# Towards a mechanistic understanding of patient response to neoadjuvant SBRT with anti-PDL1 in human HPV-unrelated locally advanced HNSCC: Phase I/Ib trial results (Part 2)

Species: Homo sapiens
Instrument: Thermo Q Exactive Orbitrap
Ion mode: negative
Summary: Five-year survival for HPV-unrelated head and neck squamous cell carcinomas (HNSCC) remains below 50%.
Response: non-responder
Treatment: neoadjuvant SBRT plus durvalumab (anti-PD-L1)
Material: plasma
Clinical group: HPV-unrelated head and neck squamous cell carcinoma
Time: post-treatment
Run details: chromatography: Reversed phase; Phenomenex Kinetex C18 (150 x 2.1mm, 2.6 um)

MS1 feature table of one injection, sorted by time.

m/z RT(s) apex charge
580.326 230 1.6e5 1
76.969 230 1.5e5 -
73.028 230 1.3e5 -
299.099 230 1.0e5 -
238.911 230 9.3e4 -
95.979 230 8.8e4 -
161.099 230 4.4e4 -
818.553 230 3.1e4 1
240.907 230 2.9e4 -
116.070 230 2.5e4 -
229.180 230 2.4e4 -
245.175 230 2.4e4 -
158.992 230 2.2e4 -
352.856 230 2.0e4 -
558.333 230 2.0e4 -
287.223 230 2.0e4 -
290.903 230 2.0e4 -
171.047 230 1.9e4 -
307.958 230 1.9e4 -
221.066 230 1.8e4 -
316.890 230 1.6e4 -
213.185 230 1.6e4 -
292.900 230 1.4e4 -
568.362 230 1.1e5 -
584.357 230 1.1e5 1
171.138 230 1.1e5 -
178.944 230 1.0e5 -
274.879 230 5.4e4 -
278.870 230 4.9e4 -
271.228 230 4.5e4 -
231.160 230 4.0e4 -
241.074 230 3.0e4 -
299.044 230 2.9e4 -
593.479 230 2.8e4 -
240.077 230 2.8e4 -
820.568 230 2.3e4 -
99.970 230 2.1e4 -
433.236 230 2.0e4 -
354.852 230 1.8e4 -
93.000 230 1.7e4 -
239.911 230 1.6e4 -
842.553 230 1.5e4 -
299.259 230 1.4e4 -
231.087 230 1.4e4 -
201.904 231 2.3e4 -
299.958 231 1.4e4 -
238.870 231 6.7e4 -
199.896 231 6.3e4 -
277.874 231 4.4e4 -
259.191 231 2.0e4 -
846.583 231 1.6e4 -
181.013 231 1.2e4 -
66.010 231 1.1e4 -
378.241 232 1.3e5 1
164.010 232 4.7e4 -
269.212 232 2.1e4 -
557.457 232 1.1e4 -
145.013 232 9.5e3 -
114.935 232 1.4e5 -
200.892 232 1.3e5 -
329.030 232 7.8e4 1
234.872 232 6.5e4 -
185.154 232 3.1e4 -
193.023 232 3.1e4 -
118.898 232 2.3e4 -
201.892 232 2.2e4 -
138.018 232 2.2e4 -
604.362 232 2.1e4 -
206.905 232 1.6e4 -
306.960 232 1.5e4 -
248.973 232 1.5e4 -
116.958 232 1.3e4 -
137.995 232 1.1e4 -
118.997 232 1.1e4 -
84.020 232 9.6e3 -
133.013 233 4.2e4 -
242.872 233 3.8e4 -
150.888 233 2.6e4 -
240.081 233 2.2e4 -
196.894 233 4.2e4 -
129.018 233 3.9e4 -
147.029 233 3.2e4 -
171.909 233 2.5e4 -
346.056 233 1.4e4 -
380.257 233 1.4e4 -
174.946 233 4.1e4 -
606.341 233 1.8e4 -
310.855 233 1.6e4 -
236.870 234 4.1e4 -
162.019 234 1.5e4 -
161.034 234 8.6e3 -
78.958 235 1.7e5 -
240.870 235 1.0e5 -
237.871 235 6.9e4 -
138.889 235 5.5e4 -
173.008 235 3.7e4 -
143.914 235 3.0e4 -
80.010 235 1.7e4 -
176.935 235 1.7e4 -
309.856 235 1.7e4 -
218.852 235 1.5e4 -
84.020 235 1.3e4 -
244.931 235 1.3e4 -
202.928 235 1.2e4 -
199.097 235 1.1e4 -
215.067 235 1.1e4 -
153.029 235 9.2e3 -
199.170 235 4.2e4 -
239.871 235 4.1e4 -
184.954 235 3.0e4 -
98.965 235 1.7e4 -
222.124 235 1.0e4 -
294.993 235 1.9e4 -
290.945 235 1.9e4 -
306.857 235 1.4e4 -
262.819 235 9.5e3 -
314.857 235 8.7e3 -
111.007 236 6.9e4 -
142.978 236 1.1e4 -
138.895 236 1.1e4 -
94.971 236 9.1e3 -
246.939 236 8.9e3 -
155.946 236 6.7e3 -
176.894 236 1.1e4 -
294.831 237 1.3e5 1
272.883 237 8.1e4 -
66.016 237 7.6e4 -
217.853 237 5.2e4 -
632.172 237 2.1e4 -
234.819 237 1.4e4 -
292.837 237 1.3e4 -
165.055 237 1.0e4 -
147.019 237 8.8e3 -
346.993 237 5.4e4 -
158.949 237 1.0e4 -
183.102 238 8.2e3 -
208.934 238 1.3e4 -
336.795 238 1.1e4 -
342.798 238 1.1e4 -
227.041 238 1.0e4 -
140.001 238 9.0e3 -
338.795 239 2.1e4 -
273.883 239 2.0e4 -
204.088 239 1.3e4 -
89.013 239 8.7e4 -
96.976 239 5.4e4 -
244.939 239 5.1e4 -
196.909 239 3.6e4 -
200.949 239 3.3e4 -
115.029 239 3.3e4 -
214.859 239 2.7e4 -
337.796 239 2.3e4 -
505.988 239 1.7e4 -
129.044 239 1.4e4 -
125.059 239 1.1e4 -
181.013 239 1.1e4 -
243.100 239 9.7e3 -
341.999 239 9.3e3 -
184.985 239 9.3e3 -
134.058 239 8.6e3 -
207.926 240 3.3e4 -
207.105 240 2.2e4 -
434.724 240 9.5e3 -
340.796 240 2.5e4 -
426.022 240 2.3e4 -
175.071 240 2.0e4 -
334.797 240 1.7e4 -
192.910 240 6.9e4 -
115.989 240 1.8e4 -
210.925 240 1.7e4 -
339.796 240 1.4e4 -
174.886 240 1.3e4 -
171.076 240 1.1e4 -
167.045 240 7.4e3 -
93.027 241 3.5e4 -
210.078 241 1.8e4 -
153.066 241 1.6e4 -
108.038 241 1.3e4 -
174.933 241 9.2e3 -
231.088 241 8.2e3 -
107.043 241 1.7e5 -
131.035 241 1.1e5 -
115.005 241 4.7e4 -
83.031 241 3.8e4 -
154.927 241 1.6e4 -
146.045 241 1.2e4 -
170.046 241 9.9e3 -
147.019 241 8.8e3 -
152.082 242 1.5e4 -
232.979 242 1.3e4 -
349.005 242 1.2e4 -
173.496 242 1.1e4 -
141.984 242 9.2e3 -
111.044 242 8.6e3 -
184.874 242 7.3e3 -
156.920 242 3.4e4 -
146.054 242 1.7e4 -
168.077 242 1.5e4 -
103.029 243 1.3e4 -
135.038 243 1.2e4 -
237.089 243 8.5e3 -
125.071 243 7.6e3 -
126.066 243 6.5e3 -
108.044 243 1.9e4 -
228.088 243 1.5e4 -
93.021 243 8.6e3 -
100.984 243 8.9e4 -
213.001 243 3.6e4 -
74.960 243 3.3e4 -
117.044 243 2.9e4 -
138.909 243 2.9e4 -
291.083 243 2.4e4 -
216.088 243 2.2e4 -
214.073 243 1.7e4 -
118.950 243 1.6e4 -
164.977 243 1.6e4 -
129.018 243 1.5e4 -
124.058 243 1.4e4 -
123.066 243 1.2e4 -
151.069 243 1.1e4 -
172.070 243 1.0e4 -
144.974 243 8.8e3 -
135.055 244 4.8e4 -
181.008 244 3.2e4 -
178.972 244 1.9e4 -
176.082 244 1.5e4 -
169.051 244 1.4e4 -
182.988 244 1.2e4 -
196.062 244 1.1e4 -
128.979 244 1.0e4 -
197.082 244 9.6e3 -
142.995 244 9.3e3 -
176.057 244 8.4e3 -
156.964 244 1.1e4 -
99.005 245 1.7e5 -
134.972 245 1.1e5 -
166.993 245 5.1e4 -
198.965 245 1.9e4 -
94.924 245 1.8e4 -
119.043 245 1.6e4 -
122.966 245 1.5e4 -
76.957 245 1.4e4 -
150.961 245 1.4e4 -
222.936 245 1.4e4 -
185.046 245 9.6e3 -
176.983 245 9.1e4 -
162.959 245 4.9e4 -
116.971 245 3.9e4 -
204.970 245 3.4e4 -
188.938 245 2.0e4 -
178.902 245 2.0e4 -
228.931 245 1.9e4 -
178.962 245 1.2e4 -
190.954 246 4.2e4 -
190.073 246 2.5e4 -
220.913 246 1.8e4 -
206.897 246 1.6e4 -
369.982 246 1.4e4 -
246.981 246 1.3e4 -
155.035 246 1.2e4 -
200.944 246 8.3e3 -
244.874 246 7.5e3 -
256.926 247 6.7e3 -
194.988 247 1.5e4 -
270.942 247 7.8e3 -
102.955 247 5.8e4 -
218.949 247 3.9e4 -
178.061 247 3.9e4 -
232.965 247 3.2e4 -
128.003 247 3.0e4 -
156.954 247 1.9e4 -
180.925 247 1.9e4 -
131.043 247 1.7e4 -
180.972 247 1.5e4 -
167.056 247 1.3e4 -
200.057 247 9.5e3 -
253.217 247 8.0e3 -
154.935 248 1.0e4 -
92.013 248 8.8e3 -
152.977 248 6.5e4 -
164.956 248 3.1e4 -
92.927 248 2.7e4 -
118.968 248 1.3e4 -
157.011 248 1.2e4 -
139.061 248 1.2e4 -
184.915 248 1.1e4 -
96.983 248 1.0e4 -
214.939 248 9.3e3 -
125.023 248 7.6e3 -
148.050 249 1.7e5 -
149.046 249 5.8e4 -
160.050 249 5.2e4 -
94.028 249 4.5e4 -
166.061 249 4.1e4 -
111.055 249 3.4e4 -
231.937 249 3.0e4 -
152.938 249 2.9e4 -
144.922 249 2.8e4 -
184.949 249 2.5e4 -
174.066 249 2.5e4 -
254.961 249 2.4e4 -
147.055 249 2.0e4 -
104.952 249 1.9e4 -
128.958 249 1.5e4 -
137.054 249 1.5e4 -
158.035 249 1.5e4 -
203.056 249 1.4e4 -
238.833 249 1.3e4 -
219.088 249 1.3e4 -
164.065 249 1.2e4 -
172.051 249 1.2e4 -
145.097 249 1.1e4 -
209.004 249 1.1e4 -
207.088 249 1.1e4 -
142.061 249 1.0e4 -
181.072 249 1.0e4 -
140.001 249 9.8e3 -
117.019 249 9.6e3 -
142.948 249 9.2e3 -
149.071 249 8.0e3 -
234.983 249 7.3e3 -
138.055 249 6.7e3 -
179.056 249 2.9e4 -
193.072 249 2.6e4 -
191.056 249 2.2e4 -
151.061 249 2.1e4 -
176.046 249 1.7e4 -
188.057 249 1.3e4 -
190.061 249 1.2e4 -
199.062 249 1.2e4 -
232.083 249 9.1e3 -
125.071 249 8.2e3 -
122.071 250 1.2e4 -
147.019 250 9.1e3 -
164.963 250 9.0e3 -
160.934 250 8.5e3 -
121.039 250 1.0e5 -
96.044 250 2.0e4 -
240.945 251 2.0e4 -
149.054 251 1.4e4 -
163.966 251 9.0e3 -
163.050 251 8.9e3 -
218.068 251 7.0e3 -
123.038 251 1.3e4 -
99.055 251 1.1e4 -
196.072 251 8.0e3 -
206.067 251 6.5e3 -
344.998 251 5.9e3 -
130.094 253 4.9e3 -
140.985 253 1.5e5 -
137.045 253 2.4e4 -
194.939 253 1.5e4 -
112.050 253 1.4e4 -
189.041 253 8.1e3 -
122.043 253 8.0e3 -
169.122 253 6.0e3 -
130.058 253 5.9e3 -
110.071 254 8.3e3 -
218.963 254 7.1e3 -
131.081 254 6.2e3 -
145.061 254 7.1e3 -
122.974 254 7.0e3 -
136.990 254 6.9e3 -
173.008 255 7.1e3 -
130.058 258 6.6e3 -
96.976 259 3.1e4 -
131.045 259 1.2e4 -
170.081 259 5.8e3 -
156.990 259 5.3e3 -
154.086 259 5.2e3 -
111.044 259 6.5e3 -
196.894 259 6.1e3 -
190.887 259 6.1e3 -
346.056 259 6.0e3 -
93.020 259 5.6e3 -
212.849 259 5.4e3 -
122.043 259 5.1e3 -
172.141 259 5.0e3 -
338.989 259 4.6e3 -
152.885 260 8.1e3 -
130.956 260 6.8e3 -
106.048 260 6.7e3 -
161.912 260 6.7e3 -
99.055 260 5.4e3 -
166.025 260 6.2e3 -
110.974 261 7.9e3 -
188.904 262 6.2e3 -
131.035 262 2.4e4 -
117.019 262 1.1e4 -
79.016 262 6.9e3 -
106.016 262 5.2e3 -
163.025 262 5.2e3 -
96.031 262 4.9e3 -
81.008 262 4.8e3 -
159.939 262 4.8e3 -
122.966 262 4.6e3 -
190.928 263 6.3e3 -
402.995 264 5.1e3 -
124.058 264 4.5e3 -
172.105 264 3.9e3 -
